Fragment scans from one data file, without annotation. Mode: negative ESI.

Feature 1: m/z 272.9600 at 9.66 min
strong (>30%): 158.9173
medium (5-30%): 228.9258 114.9851

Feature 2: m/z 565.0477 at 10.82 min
strong (>30%): 323.0729
weak (<5%): 480.7339 211.0320

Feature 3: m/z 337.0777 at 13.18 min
strong (>30%): 277.0760
weak (<5%): 157.0260

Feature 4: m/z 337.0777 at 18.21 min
strong (>30%): 277.0801
weak (<5%): 156.9654 169.1162

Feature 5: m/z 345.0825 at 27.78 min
strong (>30%): 299.1447
weak (<5%): 137.0064

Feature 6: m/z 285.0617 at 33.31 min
strong (>30%): 152.9646
medium (5-30%): 152.0425
weak (<5%): 164.9813 108.9705 163.0598 107.9372

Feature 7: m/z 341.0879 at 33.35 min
strong (>30%): 178.9785
weak (<5%): 134.9693 297.1904

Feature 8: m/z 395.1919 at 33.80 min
strong (>30%): 349.1942

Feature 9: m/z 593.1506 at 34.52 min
strong (>30%): 285.0483 284.1414
medium (5-30%): 299.0807 327.1953 339.1548 467.2494
weak (<5%): 575.1803 309.0974 241.1144 357.1045 257.2113 254.9833 297.1034 271.1862 256.1185 240.0660

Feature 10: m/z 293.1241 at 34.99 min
strong (>30%): 131.0367
medium (5-30%): 112.9933 173.0136 100.9816
weak (<5%): 88.9619 118.9806 84.9912 143.0521 178.9409

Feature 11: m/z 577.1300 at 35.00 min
strong (>30%): 425.1013 407.1486
medium (5-30%): 451.2253 289.0611 559.0856 287.1045
weak (<5%): 299.0908 533.2199 467.1579 245.0840 273.0423

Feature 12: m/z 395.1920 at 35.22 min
strong (>30%): 349.1852

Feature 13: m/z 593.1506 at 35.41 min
strong (>30%): 285.0495 284.0861
medium (5-30%): 299.1722 327.1652 467.2344 283.0900 339.1788
weak (<5%): 309.0742 241.1220 257.1577 357.0885 351.0556 201.0223 575.3256 217.0936

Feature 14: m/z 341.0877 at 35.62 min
strong (>30%): 178.9892
medium (5-30%): 135.0196

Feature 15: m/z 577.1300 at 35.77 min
strong (>30%): 425.1127 407.1688
medium (5-30%): 451.2068 289.0364 269.0654 559.1789 287.1907
weak (<5%): 245.1516 299.1842 273.0899

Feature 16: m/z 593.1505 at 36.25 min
strong (>30%): 285.0493 284.0976
medium (5-30%): 299.0677 327.0767 467.1443 283.1624 309.1429 339.1508
weak (<5%): 575.2253 357.1163 241.1661 257.1585 271.0945 351.0828 240.0365 256.1047 255.1167 213.0819

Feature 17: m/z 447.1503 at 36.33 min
strong (>30%): 401.2357

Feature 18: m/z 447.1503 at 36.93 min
strong (>30%): 402.1044

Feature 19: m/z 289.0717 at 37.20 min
strong (>30%): 245.1412 205.0137
medium (5-30%): 179.0111 203.0545 231.0359 247.1426
weak (<5%): 271.0338 165.0755 137.0325 125.0436 227.1593 161.0056

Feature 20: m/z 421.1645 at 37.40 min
strong (>30%): 277.1162
weak (<5%): 319.2439

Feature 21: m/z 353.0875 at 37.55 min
strong (>30%): 191.0019
weak (<5%): 179.1034

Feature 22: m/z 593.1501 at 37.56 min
strong (>30%): 285.0498 283.9756
medium (5-30%): 299.1116 327.1956 467.1347 339.1521 575.1397
weak (<5%): 309.0954 357.1182 449.2144 241.1034 256.9330 213.1407 267.1885 297.2557 271.0906 351.1436 483.2225

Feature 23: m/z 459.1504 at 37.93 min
strong (>30%): 167.0128
medium (5-30%): 152.0163

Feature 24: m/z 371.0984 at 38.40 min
strong (>30%): 249.0370
medium (5-30%): 231.1036 353.0880
weak (<5%): 121.0098 113.0244 191.1180

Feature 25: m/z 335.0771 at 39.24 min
strong (>30%): 289.1497

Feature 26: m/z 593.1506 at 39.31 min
strong (>30%): 285.0494 284.0993
medium (5-30%): 299.1669 327.1334 431.1661 467.1946
weak (<5%): 357.1542 283.1108 339.0668 309.2001 575.2488 241.1156 297.1050 351.2269 257.0919 483.2438 311.0699 217.1682

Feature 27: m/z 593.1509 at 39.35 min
strong (>30%): 285.0505 284.0873
medium (5-30%): 299.1843 327.1464 431.1976 467.2223 339.1509 309.0994 357.1297
weak (<5%): 257.1585 282.9450 297.2113 217.1230 240.9906 575.2219 351.1602 311.1573 201.1174

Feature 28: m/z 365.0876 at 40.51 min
strong (>30%): 203.0698
medium (5-30%): 159.0099

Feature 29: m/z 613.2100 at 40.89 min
strong (>30%): 405.0435
medium (5-30%): 566.7998 357.2678
weak (<5%): 209.1383 195.1470

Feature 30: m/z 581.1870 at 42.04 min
strong (>30%): 373.2496
medium (5-30%): 534.7979
weak (<5%): 537.2453

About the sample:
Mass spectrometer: LTQ-FT
